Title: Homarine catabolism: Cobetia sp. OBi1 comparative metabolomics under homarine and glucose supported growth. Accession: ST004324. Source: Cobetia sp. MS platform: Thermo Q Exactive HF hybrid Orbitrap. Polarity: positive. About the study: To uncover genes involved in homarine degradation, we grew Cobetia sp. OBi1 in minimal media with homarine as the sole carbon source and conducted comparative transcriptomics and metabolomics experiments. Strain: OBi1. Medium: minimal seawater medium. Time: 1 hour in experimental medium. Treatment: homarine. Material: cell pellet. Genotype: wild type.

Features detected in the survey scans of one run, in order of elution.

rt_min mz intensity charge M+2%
8.61 251.985 6.9e3 - -
8.62 272.259 7.6e3 - -
8.64 126.092 8.7e3 - -
8.64 180.102 7.6e3 - -
8.66 158.154 3.1e4 - -
8.67 213.094 1.1e4 - -
8.69 380.067 1.1e4 - -
8.69 82.945 1.0e4 - -
8.71 168.158 1.2e4 - -
8.71 336.326 1.1e4 - -
8.71 341.174 9.8e3 - -
8.71 131.084 9.4e3 - -
8.71 167.107 7.2e3 - -
8.72 123.080 1.0e4 - -
8.72 120.066 8.9e3 - -
8.74 149.117 8.2e3 - -
8.74 291.272 7.1e3 - -
8.74 100.051 6.9e3 - -
8.76 144.081 8.3e3 - -
8.76 226.053 7.0e3 - -
8.78 438.379 7.1e3 - -
8.79 579.571 1.1e4 - -
8.81 116.144 1.8e4 - -
8.81 181.015 8.0e3 - -
8.83 662.059 8.7e3 - -
8.84 672.278 5.4e4 - -
8.84 660.063 1.0e4 - -
8.84 740.579 9.6e3 - -
8.84 228.232 7.4e3 - -
8.84 124.112 6.9e3 - -
8.86 160.181 8.2e3 - -
8.86 239.149 8.1e3 - -
8.89 536.166 8.2e3 - -
8.91 122.071 4.5e4 - -
8.91 673.281 2.0e4 - -
8.91 336.642 1.9e4 2 -
8.91 187.127 6.9e3 - -
8.91 160.133 6.9e3 - -
8.93 136.971 6.9e3 - -
8.96 270.118 7.2e3 - -
